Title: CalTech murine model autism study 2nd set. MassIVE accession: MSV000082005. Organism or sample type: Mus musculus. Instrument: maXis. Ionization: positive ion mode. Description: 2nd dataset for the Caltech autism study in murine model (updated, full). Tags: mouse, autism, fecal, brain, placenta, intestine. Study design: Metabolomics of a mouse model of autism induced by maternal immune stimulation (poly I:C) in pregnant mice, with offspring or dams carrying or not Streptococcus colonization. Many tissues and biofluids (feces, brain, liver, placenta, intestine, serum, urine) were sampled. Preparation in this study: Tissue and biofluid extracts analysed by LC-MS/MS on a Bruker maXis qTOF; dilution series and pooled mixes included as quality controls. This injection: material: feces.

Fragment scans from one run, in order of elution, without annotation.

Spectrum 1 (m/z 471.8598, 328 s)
M/Z	relative abundance
119.0829	45.0
133.0988	43.5
145.0999	53.1
147.1159	59.5
149.1300	52.7
159.1150	43.9
161.1320	46.6
163.1476	42.4
173.1307	48.5
175.1474	50.4
193.1607	43.1
201.1650	76.0
207.1745	56.9
426.8302	57.3
427.3301	49.2
435.8428	83.2
437.3405	68.3
439.3177	77.1
455.3164	100.0
455.3467	70.6
457.3319	83.2
469.1819	63.7

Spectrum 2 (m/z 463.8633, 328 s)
M/Z	relative abundance
199.1491	4.3
213.1633	3.2
229.1565	3.0
408.8282	9.9
409.3313	4.5
409.8319	14.5
410.3240	5.7
417.8278	20.4
418.3312	10.4
418.8356	20.6
419.3369	13.6
425.3495	4.0
426.8359	39.6
427.3383	15.0
427.8394	19.7
428.3325	8.2
435.8401	100.0
436.3418	56.8
436.8420	29.5
437.3522	5.6
445.8494	3.8
462.2736	3.0

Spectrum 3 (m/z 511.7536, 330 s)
M/Z	relative abundance
123.1181	6.1
184.0735	9.0
198.0295	5.3
201.0067	5.5
237.0273	6.5
261.0236	5.2
279.0388	11.0
335.0295	8.3
455.3087	5.6
481.0909	19.8
482.0985	6.3
491.2524	14.0
492.2461	5.7
500.1703	6.4
500.2486	100.0
500.7443	46.8
501.2518	14.5
501.2973	5.3
503.3069	5.2
508.3575	6.2
509.2795	10.7
509.3532	14.1

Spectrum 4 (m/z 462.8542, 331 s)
M/Z	relative abundance
107.0855	4.2
209.1273	4.2
211.1483	4.6
253.1963	8.5
269.1844	4.0
271.2080	11.2
272.2099	5.5
289.2145	4.8
408.8255	6.6
410.3229	4.7
417.8277	24.0
418.3287	10.3
418.8304	6.3
419.3365	3.9
426.8344	31.0
427.3378	32.2
427.8333	8.6
428.3064	8.2
435.8394	100.0
436.3446	55.7
436.8430	24.1
461.3365	4.1

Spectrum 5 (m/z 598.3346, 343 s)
M/Z	relative abundance
146.0574	11.8
162.0544	69.3
190.0513	30.0
192.0627	9.4
195.1146	7.7
199.1433	8.4
208.0603	100.0
209.0614	12.7
209.1336	7.4
227.1487	9.4
337.2515	19.3
355.2591	9.3
457.2610	7.7
462.2751	25.8
463.2680	12.6
480.2828	8.4
498.2924	19.7
516.3259	14.0
547.3155	13.2
565.3014	8.5
575.2980	7.9
598.3398	13.4

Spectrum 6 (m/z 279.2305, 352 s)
M/Z	relative abundance
81.0703	25.4
109.0970	18.9
119.0883	28.1
164.0766	16.2
178.0876	14.0
196.0739	14.9
196.1075	15.4
197.0970	22.4
206.7905	13.6
225.1386	43.4
228.1363	16.7
231.0857	36.4
234.1244	18.9
237.1431	100.0
239.1453	14.0
248.1378	21.5
255.0917	23.2
261.1446	16.7
261.2169	23.7
266.1489	18.4
271.1109	16.7
279.2277	72.8

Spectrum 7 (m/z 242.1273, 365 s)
M/Z	relative abundance
105.0438	17.5
107.0548	4.5
124.0582	13.9
134.0489	3.8
135.0797	5.4
138.0853	6.4
139.0840	16.5
150.0793	7.8
175.9977	6.1
187.1426	5.0
188.0733	3.3
192.0883	5.4
195.0484	4.0
211.1033	5.4
211.1626	5.9
225.1049	6.6
227.1052	4.5
242.1257	100.0

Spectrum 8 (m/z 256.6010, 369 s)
M/Z	relative abundance
84.0808	78.6
107.0816	26.2
128.0690	28.3
130.0858	76.5
135.0799	100.0
156.0508	47.6
158.9969	22.8
164.1110	22.8
169.0469	22.8
178.0588	26.9
182.1259	28.3
185.1335	26.2
191.0507	23.4
192.0142	22.1
192.1020	66.9
224.1196	34.5
225.0193	69.0
233.1293	48.3
236.0340	24.1
236.0916	35.9
244.0707	71.7
247.0949	28.3

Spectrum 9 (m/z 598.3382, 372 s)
M/Z	relative abundance
146.0589	4.1
162.0537	81.7
163.0574	11.5
175.1473	4.1
190.0498	24.4
208.0595	100.0
209.0619	11.7
210.0655	6.2
245.1541	3.9
337.2484	5.9
355.2625	38.5
356.2641	9.2
462.2632	13.4
463.2750	3.8
480.2782	4.3
481.2746	4.8
498.2924	3.8
529.3239	4.8
563.3177	4.1
575.3245	9.8
580.3176	4.7
598.3305	8.4

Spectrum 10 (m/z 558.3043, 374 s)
M/Z	relative abundance
122.0575	34.1
140.0686	10.6
141.0752	7.1
158.0787	42.9
162.0599	6.8
176.0892	36.5
208.0562	7.5
209.0608	8.1
220.0375	9.2
253.1933	6.5
285.2426	89.8
286.2395	8.4
329.1363	8.1
464.2046	8.1
486.2569	15.2
504.2697	46.6
505.2773	13.6
522.2785	11.6
540.2899	16.0
540.3788	7.5
555.3743	8.6
558.3030	100.0

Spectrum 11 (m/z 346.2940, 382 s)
M/Z	relative abundance
87.0306	4.9
87.0440	30.7
135.1152	4.1
239.1140	4.5
249.1472	3.7
255.1371	3.6
258.1577	5.2
263.1490	6.8
272.1520	4.9
281.1589	5.3
284.1581	3.3
290.1833	3.2
293.1667	5.0
293.6880	3.9
298.1773	3.4
302.1746	3.9
304.1340	3.1
304.1712	5.3
304.6804	5.1
326.1852	3.7
328.2543	3.3
346.2944	100.0

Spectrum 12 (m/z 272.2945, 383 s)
M/Z	relative abundance
105.0699	4.0
107.0673	4.4
116.0018	4.2
127.1117	2.8
129.0556	5.9
130.0734	4.5
133.0969	4.5
135.0751	2.1
145.0938	5.4
219.1503	4.5
229.1430	3.3
243.1785	5.6
253.1420	7.2
254.2453	4.5
255.1730	5.8
261.9382	3.8
272.2947	100.0

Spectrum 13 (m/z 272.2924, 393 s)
M/Z	relative abundance
104.0112	6.1
121.0958	4.7
146.0708	5.3
155.0701	6.8
187.1461	5.5
195.0288	4.3
207.1866	6.6
208.0973	3.5
233.8482	6.6
242.0491	4.9
250.1046	8.6
255.2101	4.9
262.1056	7.2
265.1180	7.0
272.2927	100.0

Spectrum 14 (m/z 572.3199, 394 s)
M/Z	relative abundance
86.0591	2.0
114.0536	3.7
122.0590	11.0
140.0682	10.7
158.0802	31.4
159.0854	5.9
176.0895	21.7
220.0373	8.8
276.0602	2.7
294.0692	3.2
299.2577	55.2
300.2587	10.9
440.2806	3.3
500.2776	7.2
518.2917	41.3
519.2911	5.9
536.2950	9.8
554.3099	5.3
569.2747	10.6
570.2781	5.5
570.3275	3.5
572.3176	100.0

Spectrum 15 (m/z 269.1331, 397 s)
M/Z	relative abundance
83.0847	43.6
124.1216	43.6
133.0641	41.8
137.1333	40.0
156.0112	40.0
161.9695	40.0
172.9501	43.6
178.0520	56.4
195.9463	100.0
210.9641	40.0
212.9409	49.1
213.9590	45.4
226.9363	80.0
227.0816	49.1
227.1632	47.3
230.9637	41.8
231.9646	58.2
243.9474	41.8
244.9530	67.3
250.2472	52.7
262.2726	63.6
267.2045	63.6

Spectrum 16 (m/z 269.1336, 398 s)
M/Z	relative abundance
84.0941	55.7
113.1301	36.1
128.1450	41.0
136.9336	59.0
165.0196	49.2
167.1051	39.3
172.9504	42.6
173.1280	34.4
187.0242	50.8
197.0232	72.1
207.2037	39.3
209.0366	42.6
212.9426	42.6
213.9561	100.0
226.9420	37.7
228.9807	57.4
231.9661	85.2
239.1478	45.9
244.9485	65.6
246.9887	41.0
259.1766	50.8
267.0988	36.1

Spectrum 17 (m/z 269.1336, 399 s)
M/Z	relative abundance
81.0700	47.3
83.0467	45.5
95.0862	54.6
109.0967	60.0
111.1155	43.7
118.9198	41.8
133.0733	71.0
147.0537	61.8
154.8706	43.7
167.0253	38.2
169.9299	36.4
170.9100	38.2
188.8847	40.0
190.9610	34.5
195.9388	65.5
205.9210	41.8
206.9408	49.1
208.0014	36.4
209.1139	34.5
233.2001	60.0
244.9513	100.0
247.1343	54.6

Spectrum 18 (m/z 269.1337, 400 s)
M/Z	relative abundance
96.0870	69.1
116.0621	81.0
145.0978	66.7
151.1480	57.2
154.9007	64.3
165.0116	71.4
169.0465	57.2
170.9168	81.0
173.0127	100.0
178.0548	66.7
195.9522	76.2
197.9890	61.9
212.9300	66.7
213.9511	59.6
214.9841	69.1
215.9374	59.6
231.9612	59.6
236.0843	54.8
236.9699	59.6
244.9453	81.0
250.2250	92.9
254.1744	76.2

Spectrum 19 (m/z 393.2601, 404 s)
M/Z	relative abundance
122.0617	2.7
123.0459	2.9
133.1024	3.2
156.0785	2.5
163.1513	2.2
182.0633	2.7
187.0445	2.2
219.1342	3.0
228.0398	3.0
261.0503	2.5
271.1637	3.7
279.2310	3.4
303.9798	2.3
330.2787	3.1
363.7515	2.4
364.2125	4.2
375.2091	2.4
377.3199	2.4
391.1831	5.9
391.2438	55.5
391.2881	4.7
393.2598	100.0

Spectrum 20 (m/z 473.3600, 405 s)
M/Z	relative abundance
111.0798	25.2
119.0860	26.0
121.0994	26.8
159.1156	56.5
161.1285	32.1
175.1446	32.9
177.1647	32.1
189.1633	27.2
191.1776	26.4
201.1610	53.3
203.1773	49.2
205.1615	27.6
245.1877	24.0
299.2546	42.3
306.2781	30.9
337.2743	46.8
453.3336	26.0
455.3405	30.5
455.3649	29.7
471.2820	37.4
471.3373	28.5
473.3644	100.0

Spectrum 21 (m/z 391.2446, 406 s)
M/Z	relative abundance
95.0853	1.4
119.0902	1.5
123.1152	1.4
133.0682	1.5
133.1000	2.7
139.1140	1.4
171.1083	1.2
173.1335	1.4
207.1041	1.5
223.1716	1.4
236.1245	1.5
273.2164	1.4
299.3230	1.4
307.2631	1.9
354.2693	1.7
369.2315	1.4
384.6668	1.4
384.9634	1.3
389.2245	2.5
389.2561	3.5
389.3465	2.8
391.2451	100.0

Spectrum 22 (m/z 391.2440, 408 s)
M/Z	relative abundance
83.0848	2.7
107.0821	2.1
112.9675	2.6
133.0650	2.7
143.0814	2.2
147.1177	2.2
149.1297	3.5
156.0759	4.1
167.0685	4.6
188.9223	2.2
193.0894	2.8
200.1509	2.6
207.1758	2.4
213.8383	2.5
225.1852	2.3
279.1164	2.3
325.2444	2.5
371.2189	4.1
376.3512	2.2
389.3105	2.9
389.3611	3.1
391.2453	100.0

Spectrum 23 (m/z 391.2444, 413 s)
M/Z	relative abundance
116.0513	1.9
118.0868	2.4
144.0916	1.6
147.1139	1.8
151.1458	2.0
187.1505	2.5
191.0981	1.9
202.1048	2.0
210.9463	1.6
240.1877	1.7
243.0804	1.9
246.0423	1.9
247.1057	1.7
299.1624	2.3
327.0565	2.0
376.2061	1.7
377.2820	1.9
377.3426	1.9
383.7117	2.1
389.2321	1.9
389.2607	1.7
391.2445	100.0

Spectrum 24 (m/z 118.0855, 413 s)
M/Z	relative abundance
117.0295	3.1
117.9622	5.4
118.0855	100.0
118.1197	11.3

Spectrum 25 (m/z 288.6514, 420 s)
M/Z	relative abundance
93.0687	97.2
101.0286	47.1
104.1104	40.0
109.1000	88.6
112.9678	42.8
125.0001	60.0
157.9694	61.4
172.9501	75.7
180.9125	51.4
184.0324	40.0
184.0723	71.4
186.1337	38.6
190.9658	38.6
211.1084	38.6
212.9467	50.0
240.0923	52.8
245.1983	45.7
246.9890	64.3
255.9965	100.0
257.0016	47.1
280.1205	64.3
287.1430	42.8

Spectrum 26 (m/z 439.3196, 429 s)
M/Z	relative abundance
121.1002	19.9
133.1002	30.0
135.1184	24.6
145.0974	12.8
147.1145	24.3
149.1319	30.2
159.1158	19.7
161.1255	14.5
177.1621	32.4
189.1682	11.8
191.1782	23.1
203.1427	13.3
203.1786	18.4
205.1635	12.8
205.1929	19.4
215.1745	16.0
235.1711	12.0
313.2523	13.0
369.2376	17.9
395.3294	15.7
437.3376	31.4
439.3229	100.0

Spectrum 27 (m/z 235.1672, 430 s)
M/Z	relative abundance
174.9911	5.1
179.0684	7.8
179.1072	19.3
209.0808	6.0
210.9553	6.0
221.0866	7.1
230.0469	6.2
231.0352	3.3
231.0886	9.8
233.0776	5.3
235.1700	100.0

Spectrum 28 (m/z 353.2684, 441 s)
M/Z	relative abundance
117.0559	9.9
121.1057	13.8
123.1131	10.2
125.0959	15.3
163.1077	10.8
175.1515	12.3
184.1142	9.9
189.1120	9.9
251.2317	10.5
261.2195	21.0
262.2257	10.8
288.1899	10.2
291.1952	11.1
308.2926	12.3
309.0553	14.7
329.1921	16.5
331.1544	10.5
339.2532	10.2
343.7444	16.2
351.1873	10.2
351.2961	10.5
353.2702	100.0

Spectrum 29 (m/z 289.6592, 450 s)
M/Z	relative abundance
75.0436	34.0
84.0787	33.0
95.0864	72.3
103.0414	42.6
111.0708	34.0
146.9087	42.6
149.1307	44.7
184.0683	61.7
207.0836	33.0
214.9384	57.4
231.0105	37.2
234.1339	51.1
240.0958	47.9
255.9988	100.0
256.1281	43.6
256.7846	38.3
257.0216	35.1
262.9683	36.2
270.9586	40.4
271.2378	39.4
280.9007	39.4
285.1537	36.2

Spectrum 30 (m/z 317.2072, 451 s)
M/Z	relative abundance
116.9746	19.6
122.0997	8.9
146.0715	8.6
149.0572	15.8
149.1276	10.0
151.0860	11.3
157.0307	12.7
233.0951	10.7
248.1192	9.3
251.1236	8.9
255.1322	8.6
260.1213	9.6
262.1422	15.5
264.1348	8.6
265.0070	12.7
281.2407	12.7
283.1589	10.0
301.2419	8.6
310.6766	11.3
314.6755	11.0
315.1701	15.1
317.2102	100.0

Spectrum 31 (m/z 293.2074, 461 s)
M/Z	relative abundance
83.0820	5.8
101.0282	4.9
153.0543	6.3
156.0807	6.1
165.1286	4.6
190.9665	11.4
203.0558	4.4
208.9967	5.1
222.1162	10.7
224.1461	4.9
231.0255	5.8
233.1565	5.8
255.0230	4.9
256.9305	7.1
263.1413	5.4
273.1775	4.9
277.2202	12.2
280.6897	6.3
280.7756	6.1
283.2442	7.5
291.1969	14.8
293.2074	100.0

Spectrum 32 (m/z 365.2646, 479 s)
M/Z	relative abundance
91.0469	3.5
109.0983	2.9
123.0446	16.4
145.0987	3.2
149.0148	3.2
149.1102	5.9
155.0135	2.8
164.0831	3.8
233.1198	2.8
238.1194	2.8
242.2359	3.4
301.2052	2.8
329.2109	3.2
336.3022	4.7
345.2747	7.8
355.1571	3.3
363.2080	6.6
363.2537	18.8
363.2892	15.0
363.3523	6.1
363.7138	3.2
365.2648	100.0

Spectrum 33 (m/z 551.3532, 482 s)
M/Z	relative abundance
135.0823	1.3
151.0731	2.0
155.0608	1.5
184.0715	1.9
205.1178	1.3
423.2186	1.3
453.7130	1.5
461.2563	2.7
465.2479	2.2
506.6143	1.4
507.2396	1.7
509.2611	2.2
515.2440	1.6
526.9941	1.5
528.9882	2.2
536.9998	1.3
548.2948	1.9
548.3755	1.3
548.4100	1.6
549.2917	2.8
549.3362	2.2
551.3555	100.0

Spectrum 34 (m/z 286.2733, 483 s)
M/Z	relative abundance
95.0810	10.4
97.0631	5.8
113.0530	5.8
121.0992	6.5
139.0497	7.4
149.0134	10.9
167.0206	6.7
176.9445	6.2
188.9688	9.5
201.1608	6.2
203.0650	7.4
242.9762	6.2
244.2596	10.6
251.1601	9.9
259.1031	6.9
266.1419	7.6
268.2624	10.9
269.2500	5.3
275.0500	5.5
275.1140	7.4
275.1513	16.9
286.2769	100.0

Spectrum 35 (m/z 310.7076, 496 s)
M/Z	relative abundance
97.9917	9.0
136.1203	4.9
145.1035	5.9
149.1315	6.4
175.1493	5.1
187.1485	5.1
214.1467	7.8
231.1599	18.9
240.1634	43.3
249.1688	31.3
258.1715	5.7
287.6915	10.9
287.9250	5.9
292.2643	46.9
296.7014	10.0
297.1989	5.6
299.2003	100.0
299.7032	40.9
300.1964	14.4
308.2044	47.8
308.7038	17.2
309.0724	6.5

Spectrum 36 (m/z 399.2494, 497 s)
M/Z	relative abundance
106.1389	1.7
119.0742	1.6
129.0937	7.8
133.0686	2.1
135.0819	2.7
137.0592	1.4
165.0925	3.3
191.1787	1.3
205.1902	1.4
237.0707	1.5
258.7776	1.2
271.1629	1.3
274.1719	1.5
297.2520	1.4
298.3067	4.6
299.3142	2.8
332.1894	1.4
388.1617	1.5
397.2061	5.5
397.2990	2.7
397.3792	1.3
399.2495	100.0

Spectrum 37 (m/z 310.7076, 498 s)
M/Z	relative abundance
83.0860	4.2
95.0872	4.9
97.9896	7.7
116.0022	5.6
135.1188	5.9
147.1155	6.7
211.1432	4.1
222.1455	5.9
231.1581	14.4
240.1634	57.6
249.1719	16.2
250.1700	5.2
287.6884	8.7
290.1989	7.8
292.2614	6.6
296.6966	11.0
299.1627	8.3
299.2000	100.0
299.7006	38.8
300.2092	6.1
308.2067	30.7
308.7092	15.6

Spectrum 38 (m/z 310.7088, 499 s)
M/Z	relative abundance
97.9898	3.8
109.1031	4.2
116.0024	3.4
121.1022	3.2
135.1199	3.3
205.1483	3.7
215.1825	3.1
231.1561	5.6
240.1633	37.9
241.1627	3.6
249.1688	17.9
287.6914	12.2
288.1941	3.1
292.2741	3.5
296.6995	9.8
299.2005	100.0
299.7005	28.3
300.2014	9.5
308.2066	26.3
308.7065	11.1
309.1313	4.4
310.7118	5.5

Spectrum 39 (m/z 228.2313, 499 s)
M/Z	relative abundance
102.9619	4.3
131.0820	2.2
140.9864	3.4
142.9751	2.6
143.0750	2.8
146.9577	4.5
158.1515	2.5
181.0965	3.4
191.0666	3.6
197.1359	5.9
204.9557	3.9
209.0537	3.1
219.1721	4.3
228.2288	100.0

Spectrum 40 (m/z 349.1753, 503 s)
M/Z	relative abundance
115.0420	3.6
119.0836	3.2
123.0403	3.2
137.0559	3.3
147.1528	3.4
151.1079	3.0
195.0957	3.9
199.1731	3.3
204.0999	3.2
207.0446	3.3
223.0924	3.6
242.1284	2.9
282.1376	3.3
295.0985	3.7
300.2531	4.4
304.3050	6.3
305.2145	3.4
310.3392	3.3
329.2041	3.3
347.2534	7.0
347.2876	7.0
349.1760	100.0

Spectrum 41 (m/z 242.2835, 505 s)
M/Z	relative abundance
159.1137	75.0
159.9671	96.8
191.0598	50.0
213.1435	71.9
221.0987	100.0
223.2016	75.0

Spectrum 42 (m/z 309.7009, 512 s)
M/Z	relative abundance
97.9917	4.5
131.0835	6.6
151.0236	5.2
173.1350	4.9
210.0782	6.0
219.1747	5.3
230.1545	12.2
239.1536	50.7
248.1618	40.4
257.1704	16.5
266.1724	8.8
275.1777	7.7
287.1873	6.5
295.6872	8.1
296.1941	9.8
298.1926	100.0
298.6960	32.5
299.1955	17.9
304.6762	6.7
307.1981	21.7
307.6983	12.1
309.6980	7.2

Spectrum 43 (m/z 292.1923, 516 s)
M/Z	relative abundance
81.0693	9.1
123.1137	15.0
133.0201	8.5
138.0795	9.5
147.1128	9.5
167.1684	9.1
203.1238	8.8
241.1627	8.5
242.1631	18.0
246.9867	10.8
248.1774	10.1
257.1258	8.5
260.1523	9.5
262.8083	8.5
264.3203	8.5
275.2473	8.8
280.6885	15.0
281.1874	21.2
283.1715	13.7
289.6955	18.0
290.1489	10.8
292.1910	100.0

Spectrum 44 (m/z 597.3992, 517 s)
M/Z	relative abundance
123.0434	48.0
124.0475	4.0
137.0603	4.3
140.0686	4.7
141.0196	3.4
147.0437	11.4
300.2892	3.3
337.2582	4.3
403.3579	100.0
404.3625	31.6
405.3670	4.0
421.3692	9.7
422.3709	5.9
427.3610	8.4
428.3676	4.7
445.3643	3.8
462.2641	4.2
468.3576	6.6
525.3652	4.3
543.3632	13.4
544.3738	3.9
594.3401	3.5

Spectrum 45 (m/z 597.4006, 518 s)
M/Z	relative abundance
123.0430	36.0
137.0569	3.6
147.0446	16.8
161.0593	3.8
165.0531	5.9
189.0528	5.2
263.0515	5.6
300.2916	3.4
367.1951	4.0
403.3574	100.0
404.3595	24.2
405.3609	8.6
421.3614	17.7
427.3569	8.6
462.2675	7.8
467.3535	3.4
468.3678	9.3
469.3674	7.8
543.3649	18.6
544.3783	5.4
561.3805	3.5
597.4061	9.3

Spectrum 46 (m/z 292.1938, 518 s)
M/Z	relative abundance
95.0876	13.2
97.9899	11.0
107.0823	11.0
131.0854	11.0
149.1296	14.1
164.0047	15.4
175.9961	14.1
188.1174	18.1
193.1563	22.0
200.1551	21.1
233.1548	11.5
242.1641	26.0
243.1680	17.2
244.1602	14.5
245.0388	13.2
251.1640	13.7
261.1595	12.8
275.0779	15.9
281.1883	13.7
283.1846	31.3
289.6846	22.0
292.1962	100.0

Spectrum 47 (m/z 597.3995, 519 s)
M/Z	relative abundance
81.0687	4.1
99.0393	7.6
123.0434	52.1
137.0605	6.6
140.0691	6.4
147.0420	7.0
152.0705	4.6
159.0320	4.2
213.1653	4.6
237.1188	6.7
263.0527	4.4
403.3569	100.0
404.3626	29.0
418.3849	4.8
421.3674	17.3
427.3622	12.4
462.2785	4.6
468.3716	6.5
525.3588	4.1
526.3653	6.4
543.3744	17.1
581.3943	5.2

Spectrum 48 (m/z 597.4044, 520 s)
M/Z	relative abundance
99.0447	14.7
123.0441	86.0
124.0474	14.7
147.0426	30.0
151.0767	14.5
172.0994	15.7
175.0559	18.3
237.1620	15.0
288.9662	11.9
316.2154	13.5
403.3581	100.0
404.3581	37.8
405.3584	16.2
421.3635	33.3
427.3589	15.5
440.3469	12.9
445.3762	14.5
462.2706	13.2
499.2875	11.9
543.3582	21.1
551.2632	13.5
595.2750	11.9

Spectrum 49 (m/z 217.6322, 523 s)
M/Z	relative abundance
79.0506	4.5
81.0709	17.8
82.0723	5.5
83.0818	4.1
95.0826	16.3
97.0981	4.9
119.0872	4.9
121.1006	5.5
123.1159	4.5
131.0019	10.9
134.9926	6.1
137.1259	10.5
149.0128	26.3
153.0052	4.4
167.0218	21.5
187.0249	4.2
197.0807	7.6
197.1189	46.5
206.1247	100.0
215.0918	4.4
215.1246	4.9
216.0521	5.5

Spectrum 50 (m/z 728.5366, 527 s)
M/Z	relative abundance
131.0031	2.7
149.0111	1.0
163.1507	1.2
197.1171	2.3
206.1251	1.9
243.1433	4.2
263.2363	1.4
337.2070	7.1
338.2081	1.7
355.2192	1.6
374.2575	32.5
374.7592	14.7
375.2610	6.6
375.7629	1.4
377.2655	100.0
378.2694	15.6
379.2702	1.1
425.2555	1.0
551.3979	17.5
551.8997	14.2
552.4003	6.0
552.9067	1.6

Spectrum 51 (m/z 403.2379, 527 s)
M/Z	relative abundance
173.0831	2.8
174.0898	7.1
176.1048	2.5
188.1061	9.9
189.1153	1.7
198.0912	1.8
202.1212	8.4
213.1134	3.0
214.1207	3.8
216.1355	3.2
228.1380	13.8
229.1438	2.2
266.1550	2.4
311.2327	1.7
333.1567	1.6
347.1761	3.2
373.1908	12.7
374.1966	3.8
387.2023	3.6
388.2109	5.0
401.2679	19.6
403.2374	100.0

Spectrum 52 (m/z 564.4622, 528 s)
M/Z	relative abundance
88.0769	2.2
131.0684	7.3
133.0641	1.9
145.0850	6.1
209.1220	2.8
221.1216	2.2
265.1437	2.8
270.2762	16.9
271.2775	3.4
321.2050	8.2
322.2099	2.7
337.2052	2.7
339.2950	2.3
382.2606	2.0
384.2468	2.5
384.7475	2.4
386.2644	6.2
386.7585	2.9
561.3018	1.8
562.3215	2.3
562.4395	2.8
564.4619	100.0

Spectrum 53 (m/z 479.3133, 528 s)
M/Z	relative abundance
161.0317	3.1
162.1032	3.0
177.1161	3.7
209.1229	2.6
224.1241	2.6
249.0295	2.9
268.2664	2.9
277.1735	2.9
277.6910	2.8
327.1904	4.6
330.1851	2.9
343.2382	2.8
367.1959	4.1
369.1680	2.9
381.2751	2.6
395.2411	2.9
461.2993	3.2
476.4116	4.9
477.3164	4.0
477.3533	4.7
477.4273	4.7
479.3125	100.0

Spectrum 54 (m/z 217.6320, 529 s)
M/Z	relative abundance
79.0529	10.5
81.0649	10.5
95.0796	5.3
105.0457	6.9
111.0796	8.3
112.9938	6.9
123.0856	6.5
131.0009	70.1
131.9998	6.5
133.1001	10.9
135.1208	6.7
147.1173	6.3
148.1153	6.7
149.0121	100.0
167.0224	49.5
171.9488	5.1
175.1504	6.7
197.1194	92.7
197.2164	6.5
199.1056	7.1
206.1237	79.8
215.1311	16.6

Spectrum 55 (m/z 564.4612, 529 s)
M/Z	relative abundance
131.0691	3.3
147.1175	3.5
175.1110	3.7
209.1183	6.8
253.1259	3.2
263.2338	2.9
265.1437	4.6
270.2798	19.1
271.2806	7.1
321.2039	9.4
322.2054	3.5
337.2027	6.2
383.2437	2.6
384.2475	3.9
385.2420	5.3
386.2611	18.8
386.7631	5.1
387.2643	2.7
546.4602	3.0
561.3251	3.0
562.4578	2.8
564.4639	100.0

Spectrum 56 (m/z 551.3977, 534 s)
M/Z	relative abundance
95.0838	2.0
131.0014	6.0
149.0114	5.5
167.0194	2.0
197.1187	10.0
206.1223	5.6
243.1455	6.0
263.2332	3.3
319.1945	7.5
337.2033	33.3
337.2674	2.3
338.2079	5.5
355.2136	2.9
374.2579	100.0
374.7597	47.6
375.2605	9.9
375.7633	2.9
376.2549	1.6
393.2292	4.1
394.7676	2.2
548.4683	4.2
551.3983	13.9

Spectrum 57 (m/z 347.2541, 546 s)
M/Z	relative abundance
83.0854	2.5
95.0862	2.0
133.1034	2.8
145.0934	2.5
153.0533	2.8
157.0953	2.3
160.0780	2.0
178.9460	3.3
179.1390	2.4
219.9359	3.8
219.9921	2.0
250.7764	3.2
271.1735	3.3
281.8764	2.1
283.1396	3.2
328.7327	2.7
335.1806	2.7
337.2061	2.2
337.3799	2.1
345.2071	4.4
345.2409	10.0
347.2568	100.0

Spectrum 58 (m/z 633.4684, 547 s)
M/Z	relative abundance
99.0790	2.4
123.1170	3.7
162.0913	2.9
216.0567	5.6
229.1910	3.0
238.9474	3.3
294.1434	2.5
311.2630	3.1
319.2213	17.8
320.2065	2.9
337.2345	88.1
337.6611	2.8
338.2357	12.9
358.2273	3.4
420.1756	4.1
529.2170	3.4
630.4344	5.0
631.0463	3.0
631.3695	2.5
631.4255	6.2
631.4710	7.5
633.4719	100.0

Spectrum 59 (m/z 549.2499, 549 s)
M/Z	relative abundance
131.0684	3.7
203.1433	3.0
219.1742	31.0
220.1771	6.7
270.2796	33.1
271.2835	5.8
288.2883	5.3
305.2161	2.9
391.1945	4.7
419.2212	3.1
420.2350	4.1
421.2425	5.5
433.2015	11.3
434.2037	4.9
447.2163	3.1
461.1961	6.3
462.2016	3.0
493.2573	4.9
521.2512	12.2
522.2579	3.0
531.2992	3.2
549.2507	100.0

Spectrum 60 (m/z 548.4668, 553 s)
M/Z	relative abundance
177.0555	4.0
184.0734	11.5
203.1427	2.5
219.1740	29.9
220.1739	3.1
270.2775	39.0
271.2834	5.4
288.2882	3.0
305.2149	2.7
394.2132	2.3
407.2197	3.4
421.2029	4.6
422.2491	3.1
423.2485	3.1
435.2209	3.2
436.2235	2.3
451.2469	4.2
495.2688	5.8
523.2704	10.5
524.2698	2.5
533.3208	2.6
548.4666	100.0

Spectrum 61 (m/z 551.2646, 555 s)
M/Z	relative abundance
131.0685	10.1
177.0535	12.0
184.0729	17.9
219.1719	22.9
220.1770	3.9
270.2776	36.6
271.2808	5.6
407.2276	3.4
421.2047	4.8
423.2513	4.1
435.2159	7.0
436.2174	3.8
463.2136	5.6
523.2658	14.3
524.2683	5.8
531.2969	7.0
533.2520	4.7
536.9927	3.1
548.4653	69.2
549.2512	3.2
549.4714	31.4
551.2651	100.0

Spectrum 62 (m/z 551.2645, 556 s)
M/Z	relative abundance
104.1071	11.1
115.9635	5.4
131.0710	10.2
177.0524	12.6
184.0713	38.2
203.1411	6.0
219.1722	32.0
270.2815	36.6
271.2834	10.6
421.2029	6.6
422.2376	7.7
423.2523	12.9
435.2171	13.0
436.2304	5.4
463.2100	5.2
523.2764	19.6
531.2977	8.0
537.0002	7.6
548.4681	70.9
549.2569	5.1
549.4696	31.4
551.2622	100.0

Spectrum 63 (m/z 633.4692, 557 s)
M/Z	relative abundance
161.1254	1.8
217.1984	2.1
224.1715	2.0
253.1516	1.6
285.3100	2.0
295.1575	1.6
305.2457	1.6
314.2018	1.7
335.2121	1.6
337.2455	1.8
355.1923	1.8
374.1710	1.7
416.1915	2.0
538.5055	2.1
548.3000	2.0
551.8791	2.1
553.3054	1.8
591.3578	1.7
630.4432	2.1
631.4193	3.0
631.4857	2.7
633.4685	100.0
